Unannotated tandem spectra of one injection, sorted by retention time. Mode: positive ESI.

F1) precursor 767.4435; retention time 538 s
765.4302,4 | 688.4444,3 | 687.4483,15 | 686.4452,46 | 685.4389,100 | 132.9462,3 | 104.9432,2 | 102.0796,5

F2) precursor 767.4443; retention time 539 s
765.4205,4 | 688.4491,2 | 687.4451,13 | 686.4399,47 | 685.4381,100 | 266.8751,3 | 102.0788,7

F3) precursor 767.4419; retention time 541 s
687.4487,10 | 686.4399,51 | 685.4382,100 | 519.2596,4 | 268.9817,3 | 184.8544,2 | 102.0781,6

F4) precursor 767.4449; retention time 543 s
687.4471,13 | 686.4423,44 | 685.4397,100 | 519.2658,3 | 186.9624,2 | 104.9447,4 | 102.0778,5

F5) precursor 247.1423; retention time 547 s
185.8548,11 | 184.8564,18 | 166.9719,8 | 165.0794,7 | 148.0485,16 | 124.0437,100 | 107.0111,5 | 104.9430,9 | 80.8928,9

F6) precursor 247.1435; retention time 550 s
184.8558,16 | 165.0806,23 | 148.0479,29 | 125.0446,4 | 124.0433,100 | 107.9209,4 | 107.0121,14 | 104.9445,8 | 82.8904,10 | 80.8937,8

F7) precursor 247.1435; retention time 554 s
184.8582,11 | 165.0774,3 | 163.8686,4 | 148.0490,20 | 125.0462,5 | 124.0432,100 | 107.9163,4 | 104.9438,4 | 83.0061,6 | 80.8946,4

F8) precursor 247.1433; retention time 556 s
184.8579,6 | 165.0809,6 | 148.0491,29 | 144.9048,4 | 125.0422,6 | 124.0437,100 | 107.0107,5 | 104.9440,5 | 82.8901,6 | 80.8936,14

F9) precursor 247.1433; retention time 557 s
189.0811,6 | 165.0779,12 | 148.0494,23 | 145.9419,3 | 125.0482,8 | 124.0432,100 | 107.0123,9 | 83.0069,9 | 80.8976,3

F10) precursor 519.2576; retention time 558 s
519.2595,100 | 304.7831,2 | 300.7877,2 | 285.7966,1 | 244.8220,3 | 242.8224,3 | 220.8814,2 | 184.8565,10 | 82.8913,2 | 80.8933,3

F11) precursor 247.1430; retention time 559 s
184.8567,5 | 165.0752,10 | 149.0550,3 | 148.0488,20 | 125.0456,12 | 124.0433,100 | 107.0125,10 | 80.8926,6

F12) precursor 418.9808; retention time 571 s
337.0944,7 | 268.9789,9 | 254.9608,6 | 187.9688,3 | 186.9636,43 | 176.0312,5 | 172.9449,15 | 128.9123,5 | 104.9439,100 | 90.9242,4

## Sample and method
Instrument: impact HD
Run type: medium control
Medium: diluted BHI
Extract: 50% methanol-water
Setting: anaerobic
Treatment: coffee extract
Time: 48 h
Project: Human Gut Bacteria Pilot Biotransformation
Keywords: Anaerobic bacteria, human gut microbiome
Repository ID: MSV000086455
